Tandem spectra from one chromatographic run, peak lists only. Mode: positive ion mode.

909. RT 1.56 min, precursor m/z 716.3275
#MZ,relative abundance
184.080,0.22
575.530,1.00

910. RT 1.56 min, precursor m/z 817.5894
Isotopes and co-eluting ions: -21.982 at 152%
#MZ,relative abundance
86.096,0.02
184.078,0.09
575.530,1.00
716.556,0.13

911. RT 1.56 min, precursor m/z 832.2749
#MZ,relative abundance
177.802,0.06
184.078,1.00
184.897,0.06
185.097,0.06
186.076,0.06
188.976,0.06
221.088,0.06
222.009,0.06
228.235,0.06
235.020,0.06
276.998,0.06
281.076,0.06
294.881,0.06
306.237,0.06
309.986,0.06
355.080,0.26
358.303,0.06
359.091,0.06
365.363,0.06
369.131,0.06
412.688,0.06
503.144,0.13
575.513,0.13
577.146,0.13
734.609,0.13
773.545,0.13
817.560,0.19
817.713,0.13

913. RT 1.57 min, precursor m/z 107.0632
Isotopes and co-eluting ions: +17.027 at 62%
#MZ,relative abundance
40.965,0.05
42.034,0.18
43.019,0.05
43.923,0.05
44.995,0.06
47.921,0.05
49.076,0.06
50.018,0.06
51.025,0.18
52.037,0.05
53.041,0.30
55.020,0.24
56.998,0.05
59.917,0.05
61.997,0.05
63.027,0.18
63.934,0.05
65.036,0.05
67.030,0.06
72.923,0.06
77.040,1.00
79.056,0.18
80.051,0.12
81.039,0.06
89.042,0.06
92.036,0.06
95.049,0.12
105.047,0.12

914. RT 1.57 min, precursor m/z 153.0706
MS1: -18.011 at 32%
#MZ,relative abundance
44.014,0.05
53.041,0.04
65.040,0.10
80.050,0.33
90.035,0.03
92.050,0.07
107.063,1.00
108.046,0.03
135.058,0.09

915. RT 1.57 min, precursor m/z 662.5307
#MZ,relative abundance
80.055,0.02
107.066,0.05
184.080,0.19
211.208,0.02
237.225,0.02
521.475,1.00

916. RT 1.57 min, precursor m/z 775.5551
#MZ,relative abundance
86.095,0.02
125.002,0.02
184.078,1.00
185.082,0.11
186.087,0.02
228.900,0.02
476.310,0.02
521.478,0.08
523.489,0.02
567.791,0.02
620.618,0.02
661.450,0.02
717.560,0.02
743.572,0.02
745.562,0.04
757.575,0.04

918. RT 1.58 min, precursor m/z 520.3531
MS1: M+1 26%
#MZ,relative abundance
45.034,0.11
87.044,0.13
89.062,0.99
131.071,0.11
133.094,1.00
145.031,0.02
146.149,0.02
147.064,0.02
159.879,0.02
160.133,0.02
174.090,0.02
175.108,0.05
177.117,0.30
178.015,0.02
179.112,0.02
181.081,0.02
182.949,0.02
214.757,0.05
221.147,0.09
232.013,0.05
264.278,0.05
265.186,0.05
278.326,0.05
309.202,0.05
386.232,0.05
415.273,0.07
459.294,0.05
503.336,0.23

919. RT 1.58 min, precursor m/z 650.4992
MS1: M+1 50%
#MZ,relative abundance
60.080,0.02
125.003,0.02
133.087,0.03
168.922,0.02
184.080,1.00
185.084,0.02
195.780,0.02
217.957,0.02
455.046,0.02
509.481,0.03
554.181,0.02
557.859,0.02
650.497,0.25

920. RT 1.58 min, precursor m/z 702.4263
#MZ,relative abundance
184.080,1.00
561.513,0.12

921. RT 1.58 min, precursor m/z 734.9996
#MZ,relative abundance
86.098,0.03
184.080,1.00
185.082,0.19
186.085,0.08

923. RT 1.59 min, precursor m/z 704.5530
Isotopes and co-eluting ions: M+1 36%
#MZ,relative abundance
184.080,1.00
704.553,0.65

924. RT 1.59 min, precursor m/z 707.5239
#MZ,relative abundance
184.080,1.00
185.082,0.12
704.553,0.15

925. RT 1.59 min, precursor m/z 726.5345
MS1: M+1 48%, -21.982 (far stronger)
#MZ,relative abundance
86.098,0.03
146.988,0.05
184.080,0.21
185.090,0.01
186.083,0.01
521.472,0.03
543.461,0.07
585.502,0.01
667.460,0.22
707.567,0.26
724.281,0.01
726.537,1.00

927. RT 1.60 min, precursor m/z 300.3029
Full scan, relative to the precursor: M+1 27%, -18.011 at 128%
#MZ,relative abundance
43.055,0.05
55.059,0.06
56.050,0.20
57.071,0.15
60.045,0.05
63.008,0.05
67.054,0.12
69.072,0.18
70.068,0.04
71.087,0.05
79.057,0.08
81.073,0.12
82.068,0.06
83.085,0.13
85.103,0.05
89.065,0.04
93.073,0.05
95.088,0.14
96.085,0.06
97.106,0.08
107.086,0.06
109.104,0.05
136.067,1.00
137.067,0.06
138.070,0.05
252.272,0.19
264.278,0.29
282.290,0.31

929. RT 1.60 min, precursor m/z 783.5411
#MZ,relative abundance
86.098,0.04
125.003,0.03
146.984,0.02
184.080,1.00
185.082,0.17
262.062,0.02
547.505,0.74
600.529,0.02
642.560,0.03
724.519,0.06

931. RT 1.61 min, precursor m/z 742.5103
#MZ,relative abundance
86.099,0.03
162.961,0.04
184.080,0.25
559.480,0.02
601.542,1.00
683.439,0.16

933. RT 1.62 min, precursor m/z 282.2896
#MZ,relative abundance
41.044,0.10
56.054,0.10
59.051,0.10
60.045,0.10
67.060,0.10
69.073,0.15
81.069,0.10
83.086,0.10
87.047,0.10
101.060,0.10
110.008,0.05
118.863,0.05
121.146,0.05
122.022,0.05
123.083,0.10
124.090,0.05
127.102,0.05
134.100,0.20
135.118,0.05
136.062,1.00
138.910,0.05
140.030,0.05
157.147,0.05
164.947,0.05
223.990,0.10
249.945,0.10
252.270,0.15
264.280,0.10

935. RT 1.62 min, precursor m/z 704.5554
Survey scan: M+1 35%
#MZ,relative abundance
184.081,1.00
704.552,0.73

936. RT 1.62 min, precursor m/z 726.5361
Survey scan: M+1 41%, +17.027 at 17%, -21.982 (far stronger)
#MZ,relative abundance
86.099,0.02
184.079,0.86
543.457,0.02
667.455,0.08
704.555,1.00
726.536,0.38

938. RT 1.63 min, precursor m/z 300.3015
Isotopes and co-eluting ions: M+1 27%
#MZ,relative abundance
55.057,0.11
56.050,0.21
57.073,0.12
60.043,0.04
63.009,0.10
67.056,0.20
69.073,0.16
71.086,0.06
77.022,0.06
79.057,0.08
81.072,0.20
82.067,0.09
83.087,0.11
85.104,0.05
89.059,0.04
93.073,0.06
95.086,0.19
97.102,0.05
107.089,0.04
109.104,0.08
121.103,0.05
135.119,0.05
136.067,1.00
137.069,0.15
138.069,0.05
252.279,0.24
264.275,0.20
282.288,0.41

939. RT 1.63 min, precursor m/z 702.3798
#MZ,relative abundance
184.079,1.00
561.512,0.06

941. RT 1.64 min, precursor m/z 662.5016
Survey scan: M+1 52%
#MZ,relative abundance
184.080,0.11
521.478,1.00

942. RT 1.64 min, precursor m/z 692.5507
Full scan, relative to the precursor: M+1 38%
#MZ,relative abundance
184.081,1.00
692.552,0.51

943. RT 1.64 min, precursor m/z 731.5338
#MZ,relative abundance
184.080,1.00
185.082,0.10

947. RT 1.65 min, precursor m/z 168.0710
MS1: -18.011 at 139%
#MZ,relative abundance
41.040,0.03
53.040,0.07
65.041,0.09
67.055,0.39
77.039,0.07
78.035,0.02
79.056,0.03
93.057,0.02
94.068,1.00
106.067,0.19
122.064,0.54
148.041,0.03
150.059,0.82

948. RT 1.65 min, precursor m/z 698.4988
#MZ,relative abundance
67.056,0.18
94.068,0.41
106.067,0.09
122.065,0.18
140.995,0.09
150.060,0.47
164.012,0.05
168.065,0.05
170.982,0.05
177.118,0.05
183.148,0.05
184.074,0.53
184.782,0.05
191.175,0.05
194.969,0.05
199.116,0.05
221.095,0.13
241.078,0.05
244.804,0.05
249.199,0.05
369.139,0.09
385.186,0.09
412.922,0.09
515.421,0.13
557.487,0.13
583.769,0.09
639.419,0.25
698.500,1.00

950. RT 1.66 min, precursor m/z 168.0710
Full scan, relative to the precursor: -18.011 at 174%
#MZ,relative abundance
41.040,0.02
53.040,0.07
65.039,0.07
67.055,0.40
77.041,0.07
79.056,0.06
93.059,0.05
94.067,1.00
106.067,0.17
122.064,0.58
148.046,0.02
150.058,0.86

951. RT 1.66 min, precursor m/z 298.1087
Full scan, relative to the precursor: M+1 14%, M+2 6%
#MZ,relative abundance
61.011,0.04
136.065,1.00

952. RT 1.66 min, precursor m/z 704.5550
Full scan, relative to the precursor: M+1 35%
#MZ,relative abundance
184.081,1.00
704.552,0.67

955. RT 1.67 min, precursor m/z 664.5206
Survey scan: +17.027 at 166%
#MZ,relative abundance
94.067,0.03
125.008,0.03
184.077,1.00
522.479,0.03
523.495,0.16
532.326,0.03
552.342,0.05
608.423,0.03

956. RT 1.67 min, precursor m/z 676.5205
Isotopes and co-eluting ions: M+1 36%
#MZ,relative abundance
184.079,1.00
535.492,0.04
676.527,0.29

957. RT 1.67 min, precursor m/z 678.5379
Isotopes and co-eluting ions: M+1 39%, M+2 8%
#MZ,relative abundance
184.081,1.00
678.535,0.38

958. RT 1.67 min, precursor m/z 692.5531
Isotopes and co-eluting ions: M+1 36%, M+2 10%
#MZ,relative abundance
184.079,1.00
678.531,0.08
692.551,0.47

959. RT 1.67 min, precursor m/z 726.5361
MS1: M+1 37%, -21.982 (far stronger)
#MZ,relative abundance
86.100,0.03
146.986,0.04
184.079,0.22
521.481,0.02
543.460,0.05
667.459,0.19
692.547,0.27
726.536,1.00

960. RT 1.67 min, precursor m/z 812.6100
#MZ,relative abundance
86.101,0.02
146.988,0.02
184.077,0.30
185.082,0.02
264.123,0.02
361.285,0.03
411.213,0.02
521.478,0.04
543.470,0.05
667.456,0.23
671.597,0.02
724.325,0.02
726.536,1.00
732.598,0.11
794.581,0.02
810.114,0.02

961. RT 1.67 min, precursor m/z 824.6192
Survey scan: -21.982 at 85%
#MZ,relative abundance
172.198,0.07
173.955,0.07
177.079,0.07
184.081,1.00
185.087,0.07
185.843,0.07
192.044,0.07
200.916,0.07
201.181,0.07
208.239,0.07
215.138,0.07
220.975,0.07
222.065,0.07
237.023,0.07
241.119,0.07
242.292,0.07
246.224,0.07
361.296,0.14
436.193,0.07
444.829,0.14
549.525,0.14
626.558,0.14
649.536,0.14
726.521,0.14
765.544,0.14
806.598,0.57
807.552,0.21
812.648,0.27

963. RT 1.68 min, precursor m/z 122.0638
#MZ,relative abundance
40.052,0.43
44.060,0.43
46.029,0.43
47.067,0.43
47.933,0.43
53.042,0.43
54.033,0.50
56.051,0.50
57.035,1.00
58.943,0.43
61.045,0.43
62.037,0.43
64.891,0.43
66.031,0.43
67.058,0.43
68.053,1.00
70.068,0.43
70.939,0.43
77.041,0.50
79.056,0.50
80.056,0.50
81.881,0.50
93.061,1.00
94.057,0.50
95.052,0.50
106.070,1.00
107.076,1.00
114.056,0.50

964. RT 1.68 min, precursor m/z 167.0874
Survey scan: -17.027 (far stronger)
#MZ,relative abundance
41.028,0.05
43.017,0.05
53.038,0.15
55.023,0.05
58.064,0.05
65.039,0.24
67.055,0.24
77.040,0.15
78.037,0.05
79.055,0.10
80.050,0.15
81.038,0.10
84.060,0.10
93.059,0.10
94.067,1.00
95.053,0.10
104.058,0.05
106.054,0.10
107.014,0.05
108.049,0.05
110.064,0.05
120.072,0.05
121.080,0.32
122.064,0.81
123.080,0.05
134.047,0.05
149.072,0.30
150.060,0.61

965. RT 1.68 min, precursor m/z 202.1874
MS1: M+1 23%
#MZ,relative abundance
41.040,0.05
42.024,0.05
44.049,0.09
56.051,0.09
57.068,0.05
58.067,0.05
62.060,0.23
67.053,0.05
79.056,0.09
80.054,0.09
81.074,0.09
83.086,0.14
84.083,0.19
85.068,0.23
86.994,0.05
94.064,0.14
99.061,0.05
102.092,1.00
104.048,0.05
106.056,0.05
109.055,0.09
120.064,0.05
122.064,0.09
138.053,0.14
138.822,0.05
149.055,0.05
150.058,0.09
161.088,0.05

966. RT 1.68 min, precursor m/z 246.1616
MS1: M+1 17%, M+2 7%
#MZ,relative abundance
50.997,0.25
55.055,0.75
57.070,0.50
58.996,0.75
63.949,0.50
67.054,0.25
69.074,0.50
70.067,0.25
72.084,0.25
74.005,0.25
76.023,0.25
79.063,0.25
81.073,1.00
82.069,0.25
83.090,0.25
86.993,1.00
88.025,0.50
95.088,0.25
99.038,0.25
101.044,0.50
102.092,0.50
116.059,0.75
118.068,0.25
130.072,0.25
136.069,0.50
142.162,1.00
155.096,0.25
200.152,0.75

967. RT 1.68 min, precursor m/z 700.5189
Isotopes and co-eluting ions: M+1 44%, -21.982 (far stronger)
#MZ,relative abundance
86.098,0.04
113.064,0.01
146.988,0.06
184.081,0.12
266.251,0.01
333.884,0.01
450.306,0.01
472.281,0.01
495.459,0.05
517.451,0.12
529.043,0.01
559.503,0.02
632.981,0.01
641.445,0.28
698.347,0.01
700.514,1.00

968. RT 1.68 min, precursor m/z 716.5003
#MZ,relative abundance
184.079,0.19
575.526,1.00

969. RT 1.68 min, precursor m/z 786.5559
#MZ,relative abundance
184.079,1.00
575.529,0.10

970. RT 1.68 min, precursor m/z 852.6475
#MZ,relative abundance
184.081,0.28
786.638,1.00
834.637,0.03

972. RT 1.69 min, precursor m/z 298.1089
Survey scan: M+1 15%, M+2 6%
#MZ,relative abundance
61.013,0.03
75.028,0.02
136.067,1.00

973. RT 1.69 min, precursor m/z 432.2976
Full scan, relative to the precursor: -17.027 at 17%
#MZ,relative abundance
45.034,0.46
89.062,1.00
133.088,0.65
136.065,0.60
177.118,0.25
221.144,0.04
371.242,0.04
415.264,0.05

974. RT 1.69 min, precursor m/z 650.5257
#MZ,relative abundance
133.093,0.03
184.081,1.00
509.487,0.03

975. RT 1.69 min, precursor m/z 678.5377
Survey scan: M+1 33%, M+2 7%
#MZ,relative abundance
184.081,1.00
678.535,0.39

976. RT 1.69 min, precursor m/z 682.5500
#MZ,relative abundance
184.079,0.92
678.531,1.00

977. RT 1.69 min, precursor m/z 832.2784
#MZ,relative abundance
148.857,0.06
166.797,0.03
168.076,0.03
169.072,0.06
184.077,1.00
186.085,0.03
210.058,0.03
221.067,0.03
228.263,0.03
228.945,0.03
235.990,0.03
263.762,0.03
267.040,0.03
272.158,0.03
273.861,0.03
281.061,0.03
283.152,0.03
285.038,0.03
355.088,0.11
622.425,0.06
649.539,0.03
665.449,0.03
670.647,0.03
671.754,0.03
682.564,0.08
733.587,0.06
814.600,0.06
832.268,0.08

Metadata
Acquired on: ABI Sciex 6600 TripleTOF
Preparation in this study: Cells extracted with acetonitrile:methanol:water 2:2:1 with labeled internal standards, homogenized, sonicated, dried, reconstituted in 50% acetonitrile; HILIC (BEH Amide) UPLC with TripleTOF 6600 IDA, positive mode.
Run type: pooled QC
This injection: treatment: quality control; material: Breast cancer cells; chromatography: Reversed phase; ACQUITY UPLC BEH Amide (100 x 2.1mm,1.7um); sample source: MCF-7 cell
Data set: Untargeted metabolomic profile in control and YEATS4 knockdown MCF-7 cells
